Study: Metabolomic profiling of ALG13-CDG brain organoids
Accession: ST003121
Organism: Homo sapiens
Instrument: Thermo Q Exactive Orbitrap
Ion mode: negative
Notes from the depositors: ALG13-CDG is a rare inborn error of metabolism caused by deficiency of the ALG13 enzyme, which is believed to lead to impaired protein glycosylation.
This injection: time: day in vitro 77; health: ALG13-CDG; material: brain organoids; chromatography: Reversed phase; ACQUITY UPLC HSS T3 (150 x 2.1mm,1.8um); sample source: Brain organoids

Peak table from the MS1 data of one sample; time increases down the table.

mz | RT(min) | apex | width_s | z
272.187 | 19.87 | 8.5e5 | 37 | -
212.075 | 19.88 | 1.2e7 | 3 | -
187.098 | 19.89 | 4.6e6 | 21 | 1
132.924 | 19.94 | 4.6e6 | 9 | -
198.114 | 19.95 | 1.4e6 | 34 | -
234.135 | 19.95 | 6.7e5 | 182 | -
147.030 | 19.99 | 1.1e6 | 3 | -
212.075 | 20.02 | 1.3e7 | 16 | -
113.097 | 20.04 | 1.3e7 | 23 | 1
209.067 | 20.05 | 1.6e6 | 67 | -
114.093 | 20.05 | 9.3e5 | 133 | -
108.996 | 20.05 | 7.3e5 | 39 | -
195.100 | 20.06 | 1.9e6 | 19 | -
147.030 | 20.07 | 1.1e6 | 4 | -
286.238 | 20.09 | 2.3e6 | 39 | 1
94.981 | 20.09 | 1.1e6 | 33 | -
185.130 | 20.11 | 6.1e5 | 29 | -
130.944 | 20.16 | 1.5e7 | 3 | -
228.160 | 20.16 | 2.5e6 | 78 | 1
222.150 | 20.16 | 1.1e6 | 37 | -
186.114 | 20.17 | 4.3e6 | 21 | 1
156.067 | 20.17 | 1.3e6 | 22 | -
274.166 | 20.18 | 2.6e6 | 34 | -
147.030 | 20.18 | 1.1e6 | 7 | -
135.045 | 20.21 | 4.9e6 | 13 | -
184.098 | 20.21 | 1.9e6 | 23 | 1
125.097 | 20.21 | 1.7e6 | 31 | 1
270.207 | 20.21 | 6.2e5 | 64 | -
130.944 | 20.25 | 1.6e7 | 5 | -
132.924 | 20.25 | 4.4e6 | 13 | -
169.087 | 20.25 | 2.5e6 | 35 | -
171.103 | 20.27 | 3.3e6 | 24 | 1
200.129 | 20.28 | 3.8e6 | 21 | -
147.030 | 20.28 | 1.2e6 | 6 | -
132.924 | 20.29 | 5.2e6 | 8 | -
116.921 | 20.29 | 4.8e6 | 53 | -
337.286 | 20.32 | 6.2e5 | 31 | -
482.962 | 20.32 | 5.4e5 | 63 | -
200.093 | 20.33 | 5.1e5 | 113 | -
214.109 | 20.34 | 1.5e6 | 39 | 1
240.124 | 20.34 | 7.9e5 | 73 | -
147.030 | 20.37 | 1.2e6 | 5 | -
159.103 | 20.39 | 9.5e6 | 85 | -
173.130 | 20.40 | 5.6e5 | 104 | -
100.934 | 20.42 | 8.1e6 | 2 | -
147.030 | 20.43 | 1.2e6 | 3 | -
256.228 | 20.44 | 1.8e6 | 20 | 1
147.030 | 20.46 | 1.3e6 | 8 | -
168.067 | 20.47 | 8.4e5 | 54 | -
298.238 | 20.47 | 6.2e5 | 22 | -
132.924 | 20.48 | 4.9e6 | 11 | -
212.075 | 20.49 | 1.4e7 | 20 | -
214.181 | 20.49 | 2.8e6 | 112 | -
182.119 | 20.49 | 8.6e5 | 81 | -
159.122 | 20.49 | 6.1e5 | 96 | -
270.088 | 20.50 | 6.1e5 | 116 | -
270.091 | 20.54 | 5.0e5 | 129 | -
159.103 | 20.55 | 1.1e7 | 8 | -
130.944 | 20.57 | 1.8e7 | 8 | -
103.040 | 20.57 | 6.0e6 | 320 | 1
224.129 | 20.57 | 1.9e6 | 32 | 1
96.960 | 20.57 | 5.7e5 | 92 | -
250.108 | 20.59 | 5.3e5 | 21 | -
159.103 | 20.60 | 1.4e7 | 3 | -
212.075 | 20.60 | 1.4e7 | 3 | -
352.158 | 20.64 | 1.7e6 | 89 | 1
147.030 | 20.66 | 1.2e6 | 3 | -
191.020 | 20.66 | 6.2e5 | 46 | -
290.197 | 20.66 | 5.5e5 | 27 | -
399.323 | 20.72 | 1.7e6 | 42 | 1
296.186 | 20.73 | 5.7e5 | 20 | 1
133.014 | 20.73 | 2.5e6 | 81 | 1
212.075 | 20.74 | 1.4e7 | 12 | -
130.944 | 20.76 | 1.4e7 | 5 | -
506.993 | 20.76 | 5.9e5 | 33 | -
527.971 | 20.79 | 7.9e5 | 39 | -
130.944 | 20.81 | 1.2e7 | 2 | -
141.092 | 20.84 | 1.7e7 | 9 | -
505.989 | 20.85 | 5.6e6 | 37 | -
190.051 | 20.85 | 5.6e5 | 9 | -
241.106 | 20.86 | 3.1e6 | 17 | 1
369.177 | 20.86 | 7.2e5 | 24 | 1
319.212 | 20.90 | 2.5e6 | 13 | 1
499.412 | 20.90 | 7.4e5 | 17 | -
141.092 | 20.95 | 1.2e7 | 3 | -
116.929 | 20.98 | 8.6e6 | 13 | -
242.140 | 20.98 | 2.2e6 | 19 | -
142.124 | 20.99 | 9.8e6 | 5 | -
159.106 | 20.99 | 1.1e6 | 10 | -
187.117 | 20.99 | 6.3e5 | 17 | -
141.092 | 21.01 | 9.7e6 | 3 | -
159.100 | 21.01 | 7.3e5 | 8 | -
142.124 | 21.01 | 9.6e6 | 10 | 1
186.114 | 21.01 | 5.5e6 | 19 | -
99.009 | 21.10 | 5.3e5 | 5 | -
212.075 | 21.14 | 1.4e7 | 12 | -
184.098 | 21.14 | 5.7e6 | 15 | 1
256.119 | 21.15 | 5.3e5 | 69 | -
115.077 | 21.28 | 1.5e6 | 24 | -
212.075 | 21.33 | 1.5e7 | 9 | -
